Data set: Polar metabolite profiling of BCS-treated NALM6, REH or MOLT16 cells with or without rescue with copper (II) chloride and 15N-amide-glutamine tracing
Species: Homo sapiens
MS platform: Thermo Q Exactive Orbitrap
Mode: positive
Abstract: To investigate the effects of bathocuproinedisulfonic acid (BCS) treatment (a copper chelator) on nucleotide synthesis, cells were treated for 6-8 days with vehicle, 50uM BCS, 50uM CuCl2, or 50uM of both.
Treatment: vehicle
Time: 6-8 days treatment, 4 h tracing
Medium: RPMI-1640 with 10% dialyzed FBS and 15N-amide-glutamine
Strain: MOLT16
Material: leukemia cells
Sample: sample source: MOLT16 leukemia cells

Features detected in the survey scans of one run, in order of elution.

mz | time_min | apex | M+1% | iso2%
72.044 | 9.97 | 2.6e5 | - | -
301.052 | 9.97 | 2.4e5 | - | -
398.080 | 9.97 | 1.7e5 | - | -
351.042 | 9.97 | 1.4e5 | - | -
193.009 | 9.97 | 1.3e5 | - | -
382.144 | 9.97 | 1.1e5 | - | -
209.056 | 9.97 | 1.0e5 | - | -
160.134 | 9.97 | 8.7e4 | - | -
323.092 | 10.00 | 2.9e5 | - | -
444.378 | 10.00 | 1.7e5 | - | -
343.026 | 10.00 | 1.3e5 | - | -
128.107 | 10.00 | 1.2e5 | - | -
455.122 | 10.00 | 1.1e5 | - | -
175.090 | 10.00 | 1.0e5 | - | -
489.115 | 10.02 | 1.0e6 | 31 | -
602.156 | 10.02 | 8.1e5 | 23 | -
499.063 | 10.02 | 3.3e5 | - | -
277.054 | 10.02 | 2.9e5 | - | -
448.047 | 10.02 | 2.3e5 | - | -
187.024 | 10.02 | 2.0e5 | - | -
431.072 | 10.02 | 1.9e5 | - | -
243.060 | 10.02 | 1.8e5 | - | -
143.034 | 10.02 | 1.6e5 | - | -
299.036 | 10.02 | 1.4e5 | - | -
413.064 | 10.02 | 1.2e5 | - | -
663.452 | 10.02 | 1.0e5 | - | -
242.175 | 10.02 | 8.2e4 | - | -
158.154 | 10.05 | 6.4e5 | - | -
356.128 | 10.05 | 1.3e5 | - | -
197.092 | 10.05 | 1.1e5 | - | -
277.150 | 10.07 | 3.1e5 | - | -
391.134 | 10.07 | 1.0e5 | - | -
256.105 | 10.07 | 9.8e4 | - | -
302.086 | 10.09 | 7.4e5 | - | -
245.113 | 10.09 | 6.1e5 | - | -
321.053 | 10.09 | 5.1e5 | - | -
322.096 | 10.09 | 2.0e5 | - | -
270.044 | 10.09 | 1.9e5 | - | -
273.119 | 10.09 | 1.2e5 | - | -
264.084 | 10.09 | 1.1e5 | - | -
247.092 | 10.12 | 1.0e6 | - | -
116.071 | 10.12 | 9.1e5 | - | -
185.092 | 10.12 | 8.1e5 | - | -
259.113 | 10.12 | 5.2e5 | - | -
292.113 | 10.12 | 4.6e5 | - | -
184.067 | 10.12 | 4.0e5 | - | -
217.082 | 10.12 | 3.7e5 | - | -
415.097 | 10.12 | 3.3e5 | - | -
259.092 | 10.12 | 2.6e5 | - | -
262.091 | 10.12 | 2.0e5 | - | -
256.094 | 10.12 | 1.8e5 | - | -
189.087 | 10.12 | 1.7e5 | - | -
329.047 | 10.12 | 1.7e5 | - | -
422.035 | 10.12 | 1.7e5 | - | -
359.107 | 10.12 | 1.4e5 | - | -
347.107 | 10.12 | 1.4e5 | - | -
198.149 | 10.12 | 9.5e4 | - | -
258.079 | 10.14 | 4.6e5 | - | -
184.082 | 10.14 | 4.4e5 | - | -
773.147 | 10.14 | 3.1e5 | 45 | -
335.057 | 10.14 | 2.2e5 | - | -
270.102 | 10.14 | 1.6e5 | - | -
163.112 | 10.14 | 1.5e5 | - | -
151.097 | 10.14 | 1.5e5 | - | -
307.112 | 10.14 | 1.3e5 | - | -
205.082 | 10.17 | 5.3e5 | - | -
460.074 | 10.17 | 2.8e5 | - | -
280.102 | 10.17 | 2.4e5 | - | -
450.018 | 10.17 | 2.4e5 | - | -
429.039 | 10.17 | 2.2e5 | - | -
173.202 | 10.17 | 2.1e5 | - | -
227.183 | 10.17 | 1.7e5 | - | -
760.578 | 10.17 | 1.7e5 | - | -
353.118 | 10.17 | 1.3e5 | - | -
403.097 | 10.17 | 1.3e5 | - | -
430.029 | 10.17 | 1.2e5 | - | -
125.076 | 10.17 | 1.1e5 | - | -
72.044 | 10.19 | 8.2e5 | - | -
74.024 | 10.19 | 5.6e5 | - | -
625.112 | 10.19 | 4.3e5 | 39 | -
487.140 | 10.19 | 3.6e5 | - | -
405.008 | 10.19 | 2.3e5 | - | -
557.076 | 10.19 | 1.4e5 | - | -
309.226 | 10.19 | 1.4e5 | - | -
127.039 | 10.19 | 1.3e5 | - | -
147.092 | 10.19 | 1.3e5 | - | -
315.173 | 10.19 | 1.3e5 | - | -
138.055 | 10.22 | 7.8e5 | - | -
384.093 | 10.22 | 5.9e5 | - | -
305.097 | 10.22 | 5.6e5 | - | -
431.092 | 10.22 | 4.1e5 | - | -
652.051 | 10.22 | 3.9e5 | - | -
615.151 | 10.22 | 2.8e5 | - | -
352.099 | 10.22 | 2.5e5 | - | -
301.065 | 10.22 | 2.1e5 | - | -
436.107 | 10.22 | 1.9e5 | - | -
128.144 | 10.22 | 1.3e5 | - | -
472.129 | 10.22 | 1.2e5 | - | -
630.068 | 10.24 | 8.7e5 | 40 | -
177.087 | 10.24 | 6.4e5 | - | -
429.058 | 10.24 | 4.1e5 | - | -
262.102 | 10.24 | 3.0e5 | - | -
170.097 | 10.24 | 2.5e5 | - | -
385.069 | 10.24 | 1.9e5 | - | -
192.087 | 10.24 | 1.7e5 | - | -
228.050 | 10.24 | 1.7e5 | - | -
387.064 | 10.24 | 1.6e5 | - | -
150.027 | 10.24 | 1.6e5 | - | -
290.097 | 10.24 | 1.6e5 | - | -
463.119 | 10.24 | 1.6e5 | - | -
130.159 | 10.24 | 1.5e5 | - | -
256.263 | 10.24 | 1.4e5 | - | -
392.118 | 10.24 | 1.2e5 | - | -
449.103 | 10.26 | 5.6e5 | - | -
277.115 | 10.26 | 4.9e5 | - | -
287.086 | 10.26 | 3.8e5 | - | -
255.008 | 10.26 | 2.9e5 | - | -
225.080 | 10.26 | 2.9e5 | - | -
168.066 | 10.26 | 2.7e5 | - | -
265.102 | 10.26 | 2.7e5 | - | -
276.118 | 10.26 | 2.1e5 | - | -
335.107 | 10.26 | 1.8e5 | - | -
103.039 | 10.26 | 1.7e5 | - | -
146.981 | 10.26 | 1.6e5 | - | -
266.086 | 10.29 | 1.0e6 | - | -
351.102 | 10.29 | 5.1e5 | - | -
195.077 | 10.29 | 4.2e5 | - | -
286.055 | 10.29 | 3.9e5 | - | -
259.055 | 10.29 | 3.8e5 | - | -
289.066 | 10.29 | 3.2e5 | - | -
185.056 | 10.29 | 3.0e5 | - | -
323.107 | 10.29 | 2.8e5 | - | -
356.128 | 10.29 | 2.8e5 | - | -
415.080 | 10.29 | 2.6e5 | - | -
261.060 | 10.29 | 2.2e5 | - | -
416.081 | 10.29 | 2.1e5 | - | -
348.091 | 10.29 | 2.0e5 | - | -
307.065 | 10.29 | 2.0e5 | - | -
229.074 | 10.29 | 2.0e5 | - | -
133.076 | 10.29 | 2.0e5 | - | -
143.045 | 10.29 | 2.0e5 | - | -
433.330 | 10.29 | 1.7e5 | - | -
360.091 | 10.29 | 1.4e5 | - | -
680.474 | 10.29 | 1.3e5 | - | -
236.076 | 10.31 | 8.8e5 | - | -
365.067 | 10.31 | 8.1e5 | - | -
410.072 | 10.31 | 8.0e5 | - | -
221.077 | 10.31 | 7.9e5 | - | -
451.049 | 10.31 | 7.7e5 | - | -
433.038 | 10.31 | 7.4e5 | - | -
215.066 | 10.31 | 6.2e5 | - | -
129.018 | 10.31 | 5.9e5 | - | -
344.057 | 10.31 | 5.9e5 | - | -
360.112 | 10.31 | 5.8e5 | - | -
306.081 | 10.31 | 5.4e5 | - | -
173.056 | 10.31 | 4.6e5 | - | -
427.086 | 10.31 | 3.9e5 | - | -
256.030 | 10.31 | 3.4e5 | - | -
215.055 | 10.31 | 3.4e5 | - | -
433.107 | 10.31 | 3.0e5 | - | -
462.054 | 10.31 | 2.9e5 | - | -
452.103 | 10.31 | 2.8e5 | - | -
405.112 | 10.31 | 2.7e5 | - | -
218.066 | 10.31 | 2.6e5 | - | -
316.064 | 10.31 | 2.6e5 | - | -
445.096 | 10.31 | 2.5e5 | - | -
197.045 | 10.31 | 2.4e5 | - | -
397.107 | 10.31 | 2.4e5 | - | -
249.071 | 10.31 | 2.3e5 | - | -
467.009 | 10.31 | 2.3e5 | - | -
415.027 | 10.31 | 2.2e5 | - | -
226.035 | 10.31 | 2.1e5 | - | -
420.097 | 10.31 | 2.1e5 | - | -
272.076 | 10.31 | 1.9e5 | - | -
430.108 | 10.31 | 1.8e5 | - | -
110.024 | 10.31 | 1.7e5 | - | -
406.096 | 10.31 | 1.7e5 | - | -
277.074 | 10.31 | 1.7e5 | - | -
419.092 | 10.31 | 1.7e5 | - | -
491.090 | 10.31 | 1.6e5 | - | -
343.074 | 10.31 | 1.6e5 | - | -
450.053 | 10.31 | 1.6e5 | - | -
110.071 | 10.31 | 1.4e5 | - | -
103.058 | 10.31 | 1.3e5 | - | -
95.013 | 10.31 | 1.3e5 | - | -
363.102 | 10.31 | 1.3e5 | - | -
434.091 | 10.31 | 1.1e5 | - | -
215.016 | 10.34 | 7.8e5 | - | -
324.091 | 10.34 | 7.6e5 | - | -
338.118 | 10.34 | 5.1e5 | - | -
211.045 | 10.34 | 4.8e5 | - | -
225.072 | 10.34 | 4.8e5 | - | -
248.076 | 10.34 | 4.7e5 | - | -
235.056 | 10.34 | 4.3e5 | - | -
254.086 | 10.34 | 3.4e5 | - | -
277.138 | 10.34 | 3.2e5 | - | -
409.107 | 10.34 | 3.0e5 | - | -
354.102 | 10.34 | 3.0e5 | - | -
309.092 | 10.34 | 3.0e5 | - | -
162.040 | 10.34 | 2.7e5 | - | -
126.019 | 10.34 | 2.7e5 | - | -
214.034 | 10.34 | 2.2e5 | - | -
290.050 | 10.34 | 2.0e5 | - | -
349.134 | 10.34 | 2.0e5 | - | -
342.101 | 10.34 | 1.9e5 | - | -
197.056 | 10.34 | 1.9e5 | - | -
409.076 | 10.34 | 1.8e5 | - | -
153.066 | 10.34 | 1.7e5 | - | -
202.071 | 10.34 | 1.7e5 | - | -
423.124 | 10.34 | 1.6e5 | - | -
274.040 | 10.34 | 1.6e5 | - | -
110.057 | 10.34 | 1.5e5 | - | -
240.050 | 10.34 | 1.5e5 | - | -
197.006 | 10.34 | 1.4e5 | - | -
172.024 | 10.34 | 1.4e5 | - | -
407.128 | 10.34 | 1.4e5 | - | -
349.075 | 10.34 | 1.3e5 | - | -
360.031 | 10.34 | 1.3e5 | - | -
268.044 | 10.34 | 1.2e5 | - | -
131.034 | 10.36 | 9.4e5 | - | -
206.066 | 10.36 | 8.3e5 | - | -
132.029 | 10.36 | 8.2e5 | - | -
175.024 | 10.36 | 7.7e5 | - | -
112.039 | 10.36 | 7.1e5 | - | -
258.060 | 10.36 | 5.9e5 | - | -
365.117 | 10.36 | 4.7e5 | - | -
193.035 | 10.36 | 4.4e5 | - | -
379.096 | 10.36 | 4.4e5 | - | -
335.096 | 10.36 | 3.2e5 | - | -
216.050 | 10.36 | 3.2e5 | - | -
285.071 | 10.36 | 3.0e5 | - | -
469.129 | 10.36 | 2.6e5 | - | -
353.106 | 10.36 | 2.5e5 | - | -
364.086 | 10.36 | 2.5e5 | - | -
292.065 | 10.36 | 2.5e5 | - | -
100.039 | 10.36 | 2.4e5 | - | -
277.065 | 10.36 | 2.4e5 | - | -
432.041 | 10.36 | 2.3e5 | - | -
285.093 | 10.36 | 2.2e5 | - | -
473.032 | 10.36 | 2.2e5 | - | -
118.050 | 10.36 | 2.1e5 | - | -
345.041 | 10.36 | 1.9e5 | - | -
177.066 | 10.36 | 1.7e5 | - | -
276.195 | 10.36 | 1.7e5 | - | -
513.119 | 10.36 | 1.6e5 | - | -
181.090 | 10.36 | 1.5e5 | - | -
373.086 | 10.36 | 1.5e5 | - | -
396.112 | 10.36 | 1.4e5 | - | -
449.013 | 10.36 | 1.4e5 | - | -
459.088 | 10.36 | 1.3e5 | - | -
243.049 | 10.36 | 1.2e5 | - | -
270.060 | 10.36 | 1.1e5 | - | -
274.055 | 10.39 | 5.2e5 | - | -
232.042 | 10.39 | 5.2e5 | - | -
247.055 | 10.39 | 5.1e5 | - | -
358.097 | 10.39 | 4.4e5 | - | -
249.000 | 10.39 | 4.3e5 | - | -
376.097 | 10.39 | 4.0e5 | - | -
425.053 | 10.39 | 3.6e5 | - | -
235.092 | 10.39 | 3.5e5 | - | -
155.045 | 10.39 | 3.3e5 | - | -
305.049 | 10.39 | 2.7e5 | - | -
423.015 | 10.39 | 2.4e5 | - | -
187.072 | 10.39 | 2.4e5 | - | -
144.029 | 10.39 | 2.4e5 | - | -
378.102 | 10.39 | 2.3e5 | - | -
351.042 | 10.39 | 2.1e5 | - | -
323.059 | 10.39 | 2.1e5 | - | -
414.059 | 10.39 | 2.0e5 | - | -
444.043 | 10.39 | 1.9e5 | - | -
279.090 | 10.39 | 1.8e5 | - | -
312.091 | 10.39 | 1.8e5 | - | -
369.084 | 10.39 | 1.7e5 | - | -
253.066 | 10.39 | 1.7e5 | - | -
760.578 | 10.39 | 1.5e5 | - | -
496.093 | 10.39 | 1.5e5 | - | -
332.044 | 10.39 | 1.3e5 | - | -
721.503 | 10.39 | 1.3e5 | - | -
279.070 | 10.39 | 1.2e5 | - | -
255.060 | 10.39 | 1.2e5 | - | -
198.186 | 10.39 | 1.2e5 | - | -
311.107 | 10.39 | 1.1e5 | - | -
307.076 | 10.41 | 9.8e5 | - | -
367.096 | 10.41 | 6.3e5 | - | -
234.060 | 10.41 | 5.9e5 | - | -
290.086 | 10.41 | 4.4e5 | - | -
415.118 | 10.41 | 4.2e5 | - | -
352.086 | 10.41 | 3.9e5 | - | -
147.029 | 10.41 | 3.9e5 | - | -
248.123 | 10.41 | 3.9e5 | - | -
113.023 | 10.41 | 2.7e5 | - | -
186.063 | 10.41 | 2.7e5 | - | -
164.009 | 10.41 | 2.6e5 | - | -
310.076 | 10.41 | 2.5e5 | - | -
333.064 | 10.41 | 2.4e5 | - | -
380.081 | 10.41 | 2.3e5 | - | -
305.068 | 10.41 | 1.7e5 | - | -
460.120 | 10.41 | 1.5e5 | - | -
329.004 | 10.41 | 1.4e5 | - | -
355.097 | 10.41 | 1.4e5 | - | -
236.124 | 10.41 | 1.3e5 | - | -
127.050 | 10.41 | 1.3e5 | - | -
252.071 | 10.41 | 1.3e5 | - | -
416.000 | 10.41 | 1.2e5 | - | -
273.071 | 10.43 | 6.0e5 | - | -
363.053 | 10.43 | 5.1e5 | - | -
140.034 | 10.43 | 3.0e5 | - | -
375.088 | 10.43 | 2.5e5 | - | -
182.045 | 10.43 | 2.1e5 | - | -
188.055 | 10.43 | 2.0e5 | - | -
154.050 | 10.43 | 1.7e5 | - | -
158.045 | 10.46 | 8.1e5 | - | -
186.040 | 10.46 | 6.7e5 | - | -
141.018 | 10.46 | 5.1e5 | - | -
444.078 | 10.46 | 4.0e5 | - | -
169.013 | 10.46 | 3.4e5 | - | -
394.107 | 10.46 | 2.5e5 | - | -
426.068 | 10.46 | 2.1e5 | - | -
394.096 | 10.46 | 1.8e5 | - | -
210.040 | 10.46 | 1.8e5 | - | -
288.070 | 10.48 | 7.9e5 | - | -
449.033 | 10.48 | 2.7e5 | - | -
571.124 | 10.48 | 2.5e5 | - | -
388.097 | 10.48 | 1.7e5 | - | -
441.035 | 10.48 | 1.7e5 | - | -
191.019 | 10.48 | 1.5e5 | - | -
663.452 | 10.48 | 1.0e5 | - | -
246.984 | 10.51 | 7.0e5 | - | -
319.076 | 10.51 | 6.5e5 | - | -
364.097 | 10.51 | 6.5e5 | - | -
406.057 | 10.51 | 2.8e5 | - | -
403.088 | 10.51 | 2.7e5 | - | -
242.066 | 10.51 | 2.6e5 | - | -
383.093 | 10.51 | 2.5e5 | - | -
415.097 | 10.51 | 1.7e5 | - | -
322.095 | 10.51 | 1.7e5 | - | -
187.022 | 10.51 | 1.7e5 | - | -
250.055 | 10.51 | 1.6e5 | - | -
302.086 | 10.51 | 1.5e5 | - | -
167.045 | 10.51 | 1.1e5 | - | -
377.117 | 10.51 | 1.0e5 | - | -
380.166 | 10.51 | 9.9e4 | - | -
218.077 | 10.51 | 9.9e4 | - | -
281.097 | 10.51 | 9.0e4 | - | -
198.149 | 10.51 | 8.8e4 | - | -
264.071 | 10.53 | 7.6e5 | - | -
560.134 | 10.53 | 2.5e5 | - | -
388.047 | 10.53 | 1.4e5 | - | -
509.101 | 10.53 | 1.4e5 | - | -
202.071 | 10.53 | 1.1e5 | - | -
439.019 | 10.56 | 2.3e5 | - | -
171.040 | 10.56 | 2.2e5 | - | -
461.015 | 10.56 | 1.7e5 | - | -
245.113 | 10.56 | 1.3e5 | - | -
426.123 | 10.56 | 1.0e5 | - | -
201.051 | 10.58 | 5.7e5 | - | -
359.069 | 10.58 | 3.0e5 | - | -
406.037 | 10.58 | 2.3e5 | - | -
314.049 | 10.58 | 1.7e5 | - | -
287.039 | 10.58 | 1.2e5 | - | -
392.081 | 10.58 | 1.2e5 | - | -
234.077 | 10.58 | 1.1e5 | - | -
371.128 | 10.61 | 8.5e5 | 15 | -
333.104 | 10.61 | 4.8e5 | - | -
246.060 | 10.61 | 2.9e5 | - | -
248.087 | 10.61 | 2.0e5 | - | -
183.040 | 10.61 | 1.8e5 | - | -
329.047 | 10.61 | 1.2e5 | - | -
388.086 | 10.61 | 9.2e4 | - | -
265.074 | 10.61 | 9.2e4 | - | -
352.075 | 10.61 | 8.4e4 | - | -
209.003 | 10.63 | 2.9e5 | - | -
335.072 | 10.63 | 2.5e5 | - | -
475.095 | 10.63 | 2.3e5 | 38 | -
347.058 | 10.65 | 3.8e5 | - | -
433.094 | 10.65 | 1.0e5 | - | -
339.102 | 10.68 | 1.0e6 | 10 | -
277.102 | 10.68 | 5.4e5 | - | -
295.112 | 10.68 | 4.9e5 | - | -
164.103 | 10.68 | 4.0e5 | - | -
390.102 | 10.68 | 2.2e5 | - | -
289.054 | 10.68 | 1.8e5 | - | -
626.116 | 10.68 | 1.8e5 | - | -
164.085 | 10.70 | 1.2e5 | - | -
125.038 | 10.70 | 9.0e4 | - | -
112.087 | 10.70 | 8.1e4 | - | -
82.014 | 10.70 | 8.1e4 | - | -
295.076 | 10.73 | 4.2e5 | - | -
280.065 | 10.73 | 3.1e5 | - | -
408.112 | 10.73 | 1.9e5 | - | -
317.047 | 10.73 | 1.9e5 | - | -
397.164 | 10.73 | 1.4e5 | - | -
444.379 | 10.73 | 1.2e5 | - | -
302.243 | 10.73 | 8.3e4 | - | -
230.027 | 10.75 | 9.6e5 | - | -
146.165 | 10.75 | 2.9e5 | - | -
517.130 | 10.75 | 2.3e5 | - | -
324.058 | 10.78 | 2.0e5 | - | -
203.053 | 10.78 | 1.5e5 | - | -
150.998 | 10.78 | 1.5e5 | - | -
